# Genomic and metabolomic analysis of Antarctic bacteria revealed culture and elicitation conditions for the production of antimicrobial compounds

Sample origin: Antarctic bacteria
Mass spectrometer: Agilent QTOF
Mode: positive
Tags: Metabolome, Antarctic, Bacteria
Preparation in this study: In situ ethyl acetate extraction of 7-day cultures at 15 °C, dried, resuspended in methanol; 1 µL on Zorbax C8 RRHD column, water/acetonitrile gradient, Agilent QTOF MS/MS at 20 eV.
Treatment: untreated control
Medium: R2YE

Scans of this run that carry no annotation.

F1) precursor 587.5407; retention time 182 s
mz = [587.2302, 587.3888, 587.4501, 587.5476, 587.6315]
relInt = [15, 30, 21, 999, 12]

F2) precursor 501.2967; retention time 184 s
mz = [154.0788, 243.7384, 249.1448, 264.1270, 281.0583, 415.0568, 446.1586, 501.2975]
relInt = [40, 11, 17, 6, 36, 18, 38, 999]

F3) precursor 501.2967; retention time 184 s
mz = [73.0431, 85.9960, 86.1037, 120.9671, 243.1289, 400.9906, 458.2876]
relInt = [618, 529, 999, 693, 424, 150, 182]

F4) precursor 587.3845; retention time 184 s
mz = [121.9619, 165.1342, 321.2269, 514.2471, 528.3652, 585.1488, 587.3904]
relInt = [25, 49, 37, 32, 71, 34, 999]

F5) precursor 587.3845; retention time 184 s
mz = [71.0862, 90.9748, 187.0116, 226.1928, 239.0807, 331.1967, 332.1814, 492.9084, 569.4227, 583.9094, 587.3833]
relInt = [140, 55, 50, 164, 142, 124, 41, 133, 55, 59, 999]

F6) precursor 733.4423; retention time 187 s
mz = [506.7865, 543.4683, 703.4740, 728.8308, 729.6674, 733.4467]
relInt = [11, 8, 14, 6, 6, 999]

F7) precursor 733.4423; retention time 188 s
mz = [111.0951, 115.0736, 175.1044, 183.1145, 205.0027, 315.1881, 408.2385, 435.2249, 435.2539, 436.2292, 454.2635, 509.3429, 617.5770, 673.7504, 689.4656, 715.4376, 728.9482, 729.5086, 733.4462]
relInt = [6, 40, 7, 15, 13, 27, 45, 27, 10, 32, 9, 23, 8, 9, 10, 15, 8, 12, 999]

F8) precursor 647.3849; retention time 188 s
mz = [299.2861, 337.7508, 419.1881, 647.3875]
relInt = [90, 212, 41, 999]

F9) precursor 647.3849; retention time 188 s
mz = [221.1139, 352.1418, 417.2367, 428.3284, 459.3327, 579.3306, 590.3829, 631.4326, 643.8611, 647.3902]
relInt = [150, 34, 51, 50, 45, 12, 40, 70, 20, 999]

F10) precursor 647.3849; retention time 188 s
mz = [56.0587, 59.0531, 71.0884, 87.0416, 89.0571, 127.1475, 167.1396, 205.0443, 249.1236, 299.1600, 335.1568, 352.1093, 460.3860, 467.3416, 514.3258, 527.3303, 537.3605, 547.3030, 604.4066, 647.3885]
relInt = [96, 84, 270, 133, 162, 136, 47, 216, 36, 71, 23, 11, 51, 50, 88, 97, 82, 78, 28, 999]

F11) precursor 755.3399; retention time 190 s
mz = [87.0408, 115.0792, 133.0976, 135.0768, 227.1265, 229.0051, 334.2822, 357.0379, 357.6980, 387.2649, 415.0284, 423.2840, 429.2958, 521.3299, 530.5032, 551.4929, 556.4170, 615.3891, 653.4336, 661.2457, 662.2484, 663.2410, 664.3210, 667.9733, 690.4594, 692.4846, 711.2404, 755.3492]
relInt = [27, 20, 39, 21, 44, 35, 17, 34, 24, 58, 20, 30, 22, 43, 23, 16, 36, 24, 20, 87, 48, 34, 14, 20, 43, 18, 14, 999]

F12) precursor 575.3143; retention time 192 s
mz = [207.1018, 344.3745, 374.2828, 472.5590, 505.6042, 506.3587, 535.4418, 575.3198]
relInt = [23, 8, 13, 24, 8, 23, 7, 999]

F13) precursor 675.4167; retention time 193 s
mz = [675.4280, 675.5364]
relInt = [999, 7]

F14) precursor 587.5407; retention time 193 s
mz = [255.1523, 587.5488]
relInt = [15, 999]

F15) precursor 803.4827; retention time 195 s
mz = [59.0483, 138.0789, 533.3903, 565.5580, 667.4571, 751.3503, 799.8771, 801.6658, 803.4929]
relInt = [86, 34, 19, 22, 22, 12, 21, 7, 999]

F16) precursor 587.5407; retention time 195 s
mz = [572.5078, 587.5479]
relInt = [6, 999]

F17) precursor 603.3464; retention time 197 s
mz = [603.3550]
relInt = [999]

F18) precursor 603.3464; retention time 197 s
mz = [57.0318, 83.0870, 85.0986, 109.0989, 125.9307, 150.1353, 233.1196, 319.0738, 322.0692, 342.1814, 380.0624, 383.1700, 437.2976, 451.3423, 468.3134, 488.3148, 500.0446, 603.3516]
relInt = [36, 42, 18, 23, 31, 10, 8, 44, 23, 6, 7, 17, 12, 27, 6, 15, 12, 999]

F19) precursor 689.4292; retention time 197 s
mz = [87.0423, 155.0879, 351.2078, 373.1053, 385.2777, 409.3139, 554.8928, 574.3071, 621.8659, 685.2609, 686.2570]
relInt = [908, 427, 167, 257, 595, 999, 373, 779, 537, 36, 83]

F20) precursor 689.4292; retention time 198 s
mz = [81.0318, 196.2504, 211.1013, 221.1250, 269.1634, 317.1657, 377.3172, 425.2458, 435.2351, 436.2285, 445.3679, 587.4774, 654.5842, 673.6072, 687.6708]
relInt = [999, 76, 680, 433, 492, 354, 582, 426, 715, 713, 328, 430, 548, 392, 417]

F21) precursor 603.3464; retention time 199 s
mz = [263.1227, 320.8745, 563.3464, 600.9763, 603.3532]
relInt = [7, 37, 6, 6, 999]

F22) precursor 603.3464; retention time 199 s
mz = [295.1778, 342.2965, 603.3546]
relInt = [8, 8, 999]

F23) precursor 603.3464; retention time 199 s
mz = [100.0734, 263.1281, 319.0908, 390.3026, 557.4969, 599.6208, 601.4338, 603.3540]
relInt = [83, 66, 91, 24, 82, 23, 127, 999]

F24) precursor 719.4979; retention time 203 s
mz = [175.1284, 350.7475, 404.8463, 407.2276, 435.2324, 436.2292, 515.8877, 646.4570, 717.3903, 719.5037]
relInt = [14, 7, 6, 15, 129, 43, 11, 10, 5, 999]

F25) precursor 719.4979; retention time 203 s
mz = [57.0666, 59.0495, 59.0618, 88.0440, 117.0917, 132.0910, 183.2103, 211.1418, 233.1669, 306.8941, 309.1969, 309.2793, 351.1649, 393.3413, 420.7680, 435.2328, 435.3120, 435.5275, 436.2388, 436.4590, 437.2258, 438.9695, 453.2382, 454.2488, 455.2512, 679.4346, 719.5055]
relInt = [22, 10, 11, 9, 19, 12, 10, 13, 23, 18, 21, 11, 23, 8, 10, 690, 11, 7, 162, 9, 13, 16, 9, 12, 11, 26, 999]

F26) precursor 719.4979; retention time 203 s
mz = [83.0526, 153.0555, 154.0533, 175.1089, 183.0716, 221.1999, 268.1903, 323.1459, 340.1752, 379.1643, 435.2346, 436.2366, 437.2364, 453.2449, 454.2417, 623.4056, 719.5001]
relInt = [26, 13, 11, 16, 17, 14, 11, 11, 16, 13, 999, 351, 23, 82, 26, 12, 21]

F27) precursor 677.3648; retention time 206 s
mz = [676.2214, 677.3745, 677.4791, 677.5636, 677.5977]
relInt = [6, 999, 14, 7, 7]

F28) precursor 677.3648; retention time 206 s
mz = [175.0961, 677.3730]
relInt = [8, 999]

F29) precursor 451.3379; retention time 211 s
mz = [55.0543, 87.0436, 89.0595, 254.1198, 255.1243, 353.2714, 367.7937, 436.3143, 451.3423]
relInt = [61, 29, 74, 80, 56, 22, 73, 61, 999]

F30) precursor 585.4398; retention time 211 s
mz = [115.0505, 195.1028, 235.2362, 241.1934, 257.1525, 405.2740, 448.3185, 464.8332, 569.5558, 585.4484]
relInt = [50, 26, 52, 80, 26, 18, 19, 31, 31, 999]

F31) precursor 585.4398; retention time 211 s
mz = [97.1036, 99.0797, 109.0994, 129.9819, 269.2423, 302.2354, 330.2727, 358.3059, 513.4243, 569.4094, 571.5504, 581.8385, 582.0053, 583.8065, 583.8921, 585.4444]
relInt = [10, 60, 76, 61, 49, 41, 28, 34, 21, 53, 14, 21, 42, 22, 14, 999]

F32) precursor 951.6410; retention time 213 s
mz = [68.0576, 203.1299, 245.8798, 614.4104, 668.5519, 695.4037, 819.3068, 864.6843, 935.3964, 938.6144, 944.6196, 945.8972, 949.5787, 951.6516]
relInt = [30, 13, 23, 22, 31, 85, 39, 49, 10, 17, 22, 13, 9, 999]

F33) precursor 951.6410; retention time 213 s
mz = [87.0438, 116.0989, 203.1300, 242.2899, 331.2522, 348.1821, 401.2824, 413.2919, 487.3681, 563.0743, 568.3799, 635.4280, 651.8471, 695.4019, 697.4265, 750.9518, 751.6097, 767.5996, 777.4930, 801.0982, 807.1109, 879.5419, 898.8526, 901.5423, 919.5091, 951.6465]
relInt = [264, 21, 50, 29, 83, 99, 27, 57, 66, 32, 34, 19, 100, 220, 69, 66, 27, 40, 41, 39, 24, 40, 31, 39, 55, 999]

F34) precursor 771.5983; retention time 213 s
mz = [55.0516, 57.0689, 163.1100, 170.0752, 326.9634, 357.0463, 399.2407, 430.9005, 515.3551, 758.3696, 767.3640, 771.6091]
relInt = [12, 9, 9, 10, 10, 8, 6, 16, 15, 6, 10, 999]

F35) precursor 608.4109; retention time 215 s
mz = [98.1023, 109.1031, 226.1040, 255.2241, 270.2513, 282.2688, 283.0321, 283.2563, 322.3552, 325.3318, 327.2841, 343.1732, 389.2924, 440.1948, 487.3248, 496.2603, 496.3094, 523.4629, 552.3234, 608.4187]
relInt = [18, 29, 12, 30, 37, 42, 17, 56, 26, 12, 9, 8, 15, 33, 10, 25, 14, 29, 36, 999]

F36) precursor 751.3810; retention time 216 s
mz = [531.5039, 534.9609, 590.4208, 622.9015, 751.3889]
relInt = [6, 6, 28, 9, 999]

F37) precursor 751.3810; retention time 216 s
mz = [57.0317, 73.0263, 161.0427, 247.0970, 284.2607, 296.2674, 297.2744, 313.2628, 337.0696, 341.3055, 411.1003, 413.2766, 431.3408, 437.3124, 440.9642, 467.1083, 515.4559, 593.4901, 608.4930, 715.4909, 717.5491, 718.5587, 748.6861, 749.7177, 751.3904]
relInt = [7, 8, 15, 27, 22, 9, 11, 15, 13, 11, 19, 11, 9, 21, 11, 8, 6, 11, 16, 20, 12, 9, 9, 5, 999]

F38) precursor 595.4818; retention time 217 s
mz = [312.1744, 313.1895, 375.9554, 433.2593, 581.4260, 595.4857]
relInt = [11, 49, 8, 33, 30, 999]

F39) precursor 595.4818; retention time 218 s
mz = [202.1038, 212.2139, 257.2048, 283.2584, 297.2744, 339.0546, 371.2232, 537.3826, 559.4716, 595.4844]
relInt = [66, 64, 8, 5, 93, 57, 34, 11, 52, 999]

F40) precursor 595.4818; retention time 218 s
mz = [52.9981, 73.0261, 83.0835, 89.0568, 108.0900, 187.0414, 265.1743, 385.3192, 392.2670, 595.4897]
relInt = [121, 109, 128, 124, 45, 19, 254, 45, 166, 999]

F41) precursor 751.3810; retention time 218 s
mz = [132.0997, 250.1715, 479.3739, 482.4283, 751.3883]
relInt = [664, 350, 300, 397, 999]

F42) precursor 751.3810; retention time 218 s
mz = [268.9769, 297.2778, 340.2147, 376.2773, 414.2824, 565.5073, 590.1168, 661.5061, 681.4764, 723.9824, 726.6556, 738.5304, 748.7805, 751.3910]
relInt = [262, 89, 698, 103, 244, 135, 64, 102, 158, 241, 128, 303, 23, 999]

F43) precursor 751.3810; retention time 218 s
mz = [57.0312, 88.1121, 127.0806, 149.0390, 166.1661, 167.1083, 205.0730, 218.0365, 243.0912, 283.2709, 297.2797, 298.2822, 311.1706, 324.9987, 332.2064, 352.3557, 440.3109, 461.3152, 487.3324, 491.3533, 507.4695, 511.3143, 513.2600, 539.1394, 592.4974, 626.4265, 693.4805, 751.3754]
relInt = [689, 591, 367, 636, 597, 327, 648, 478, 392, 281, 999, 341, 219, 147, 174, 222, 294, 656, 317, 428, 282, 540, 175, 201, 314, 269, 267, 797]

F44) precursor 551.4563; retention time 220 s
mz = [296.1992, 535.4207, 551.4633]
relInt = [59, 18, 999]

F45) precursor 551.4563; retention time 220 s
mz = [282.2761, 300.3201, 312.3270, 313.1696, 327.2007, 548.3228, 548.5237, 551.4635]
relInt = [32, 56, 22, 10, 18, 19, 16, 999]

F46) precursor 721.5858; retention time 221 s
mz = [445.0541, 465.2958, 569.4154, 674.4601, 700.2060, 717.9283, 718.5214, 721.5923]
relInt = [6, 12, 8, 9, 7, 9, 8, 999]

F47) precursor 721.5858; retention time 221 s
mz = [75.0258, 87.0425, 99.0812, 115.0725, 133.0826, 203.1200, 251.1467, 311.3053, 341.3022, 397.2695, 399.2750, 427.0624, 429.1006, 551.0079, 555.4385, 638.5648, 654.5060, 678.7993, 717.9566, 718.8645, 719.0132, 720.0330, 721.5936]
relInt = [14, 26, 10, 9, 14, 8, 22, 12, 8, 34, 6, 11, 12, 9, 8, 20, 11, 12, 18, 5, 5, 7, 999]

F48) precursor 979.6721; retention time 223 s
mz = [693.4143, 695.4056, 696.5483, 697.4538, 717.5679, 740.6286, 920.6921, 924.3680, 973.7154, 973.8988, 975.6048, 976.5436, 979.6808]
relInt = [9, 129, 6, 19, 12, 8, 18, 16, 9, 12, 21, 7, 999]

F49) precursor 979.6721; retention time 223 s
mz = [59.0490, 318.0794, 438.9004, 531.7533, 692.6957, 695.4196, 696.0881, 696.4158, 861.1694, 867.5841, 945.4919, 948.0666, 958.4756, 979.6797]
relInt = [71, 20, 16, 51, 6, 130, 7, 100, 9, 6, 13, 14, 8, 999]

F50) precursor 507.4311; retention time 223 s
mz = [89.0618, 161.1281, 183.2071, 239.1525, 507.4337]
relInt = [543, 128, 242, 233, 999]

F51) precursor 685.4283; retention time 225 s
mz = [575.0795, 685.4377]
relInt = [6, 999]
